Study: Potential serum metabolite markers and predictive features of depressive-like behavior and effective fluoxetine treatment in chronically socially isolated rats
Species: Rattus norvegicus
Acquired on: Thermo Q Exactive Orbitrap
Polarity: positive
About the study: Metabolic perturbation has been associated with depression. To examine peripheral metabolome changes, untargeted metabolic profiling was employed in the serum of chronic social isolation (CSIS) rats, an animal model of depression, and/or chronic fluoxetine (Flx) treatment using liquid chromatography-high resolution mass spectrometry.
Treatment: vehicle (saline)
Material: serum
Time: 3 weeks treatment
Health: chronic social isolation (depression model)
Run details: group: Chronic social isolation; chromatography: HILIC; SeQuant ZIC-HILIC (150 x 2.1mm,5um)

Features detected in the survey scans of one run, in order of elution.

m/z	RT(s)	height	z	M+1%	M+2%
243.1487	375	6.0e4	-	-	-
143.1176	375	4.7e4	-	-	-
239.1483	375	4.7e4	-	-	-
742.5333	375	4.5e4	-	-	-
97.0394	375	3.4e4	-	-	-
766.5335	375	2.8e4	-	-	-
86.0233	375	2.8e4	-	-	-
176.1277	378	9.5e5	-	-	-
84.0572	378	8.0e5	-	-	-
156.1380	378	3.3e5	-	-	-
373.1094	378	1.7e5	-	-	-
368.1541	378	1.6e5	-	-	-
252.0916	378	1.5e5	-	-	-
185.0593	378	8.8e4	-	-	-
330.2630	378	6.4e4	-	-	-
590.1987	378	6.3e4	-	-	-
269.0946	381	5.9e5	1	11	-
174.1485	381	1.7e5	-	-	-
328.2472	381	1.3e5	-	-	-
340.2472	381	7.0e4	-	-	-
316.2472	385	1.4e6	1	20	-
116.1067	385	1.2e6	1	5	-
348.1213	385	2.3e5	-	-	-
160.0965	385	1.4e5	-	-	-
258.2055	385	1.0e5	-	-	-
124.0867	385	7.5e4	-	-	-
690.5039	385	4.2e4	-	-	-
103.9550	385	4.1e4	-	-	-
131.1621	385	3.5e4	-	-	-
122.0842	385	3.3e4	-	-	-
71.0603	385	3.0e4	-	-	-
314.2316	388	1.3e6	1	20	-
191.0617	388	4.1e5	-	-	-
141.0098	388	3.2e5	-	-	-
193.0588	388	1.8e5	-	-	-
255.0913	388	1.4e5	-	-	-
63.5223	388	1.1e5	-	-	-
143.0069	388	9.5e4	-	-	-
367.3388	388	7.6e4	-	-	-
103.0693	388	7.4e4	-	-	-
182.0363	388	5.4e4	-	-	-
110.0599	388	3.9e4	-	-	-
480.2765	391	1.5e6	1	27	-
210.1484	391	1.2e6	-	-	-
516.2978	391	9.0e5	-	-	-
755.3680	391	6.1e5	-	-	-
158.1536	391	5.4e5	-	-	-
256.0995	391	2.8e5	-	-	-
254.0808	391	2.2e5	-	-	-
757.3651	391	2.2e5	-	-	-
809.4437	391	1.4e5	-	-	-
97.0758	391	1.2e5	-	-	-
538.2795	391	1.1e5	-	-	-
328.3200	391	8.6e4	-	-	-
151.0963	391	6.2e4	-	-	-
230.2473	391	5.9e4	-	-	-
82.0525	391	5.8e4	-	-	-
85.0840	391	5.0e4	-	-	-
193.0411	394	1.4e6	1	13	35
436.1587	394	5.6e5	-	-	-
358.1848	394	4.2e5	-	-	-
142.1224	394	3.7e5	-	-	-
150.0547	394	1.8e5	-	-	-
458.1675	394	1.7e5	-	-	-
210.0866	394	1.3e5	-	-	-
157.0605	394	1.2e5	-	-	-
126.0659	394	9.2e4	-	-	-
111.0550	394	8.9e4	-	-	-
172.1327	394	8.9e4	-	-	-
220.0518	394	8.8e4	-	-	-
139.9876	394	8.1e4	-	-	-
240.0400	394	6.0e4	-	-	-
125.1070	394	5.7e4	-	-	-
300.2155	394	4.9e4	-	-	-
129.1020	394	4.4e4	-	-	-
125.0707	394	3.6e4	-	-	-
74.0599	398	1.2e6	1	4	-
242.1741	398	1.0e6	-	-	-
181.0410	398	9.3e5	1	14	26
128.0618	398	7.3e5	-	-	-
152.0258	398	5.5e5	-	-	-
242.0620	398	4.0e5	-	-	-
162.0226	398	3.6e5	-	-	-
105.0421	398	3.4e5	-	-	-
149.0455	398	3.0e5	-	-	-
218.1381	398	2.6e5	-	-	-
169.0643	398	2.5e5	-	-	-
514.2816	398	2.4e5	-	-	-
139.0306	398	2.2e5	-	-	-
351.0155	398	2.2e5	-	-	-
531.3085	398	1.8e5	-	-	-
240.1017	398	1.8e5	-	-	-
248.0641	398	1.6e5	-	-	-
167.0618	398	1.5e5	-	-	-
131.0852	398	1.5e5	-	-	-
172.0963	398	1.3e5	-	-	-
240.1051	398	1.3e5	-	-	-
111.0438	398	1.1e5	-	-	-
140.0258	398	1.1e5	-	-	-
130.0649	398	9.1e4	-	-	-
